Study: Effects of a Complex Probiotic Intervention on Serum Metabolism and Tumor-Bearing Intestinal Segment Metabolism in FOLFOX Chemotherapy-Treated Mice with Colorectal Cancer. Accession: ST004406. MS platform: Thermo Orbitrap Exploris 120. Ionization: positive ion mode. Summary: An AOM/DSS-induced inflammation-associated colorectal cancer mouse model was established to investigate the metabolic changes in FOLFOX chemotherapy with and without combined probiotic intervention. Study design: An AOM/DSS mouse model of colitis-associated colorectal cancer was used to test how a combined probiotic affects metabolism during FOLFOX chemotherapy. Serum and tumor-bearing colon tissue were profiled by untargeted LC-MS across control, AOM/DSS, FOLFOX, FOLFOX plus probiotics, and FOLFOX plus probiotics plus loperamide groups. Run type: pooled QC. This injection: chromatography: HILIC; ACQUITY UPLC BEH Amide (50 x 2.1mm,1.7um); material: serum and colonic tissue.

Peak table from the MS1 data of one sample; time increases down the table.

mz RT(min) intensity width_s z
166.072 1.73 8.5e5 4 -
115.087 1.73 8.0e5 5 -
739.573 1.73 7.7e5 3 -
851.638 1.73 7.5e5 3 -
803.664 1.73 7.3e5 4 -
358.295 1.73 7.3e5 5 -
713.557 1.73 7.2e5 7 -
80.842 1.73 7.0e5 3 -
781.549 1.73 5.9e5 7 -
99.092 1.73 2.5e5 7 -
368.279 1.74 3.5e6 5 1
1065.850 1.74 2.0e6 5 2
79.733 1.74 1.1e6 6 -
740.521 1.74 9.0e5 7 -
610.184 1.74 5.3e5 69 -
714.563 1.75 2.0e6 6 -
76.730 1.75 1.6e6 3 -
807.567 1.75 1.0e6 7 -
79.844 1.75 4.5e5 3 -
410.290 1.75 4.0e5 5 -
1073.833 1.76 1.4e6 5 2
174.103 1.76 1.0e6 6 -
175.896 1.76 1.0e6 7 -
1084.824 1.76 8.6e5 4 2
811.604 1.76 8.3e5 9 -
1077.344 1.76 7.3e5 4 -
724.057 1.76 6.5e5 5 -
573.376 1.76 6.1e5 6 -
808.583 1.76 5.8e5 9 -
383.789 1.76 5.1e5 5 -
1080.858 1.76 4.9e5 4 -
176.146 1.76 4.8e5 7 -
570.456 1.76 4.5e5 10 -
302.215 1.77 2.4e6 5 -
739.512 1.77 2.2e6 7 -
77.950 1.77 1.9e6 4 -
687.542 1.77 1.4e6 7 -
78.510 1.77 1.4e6 6 -
724.549 1.77 1.3e6 7 -
176.018 1.77 1.3e6 5 -
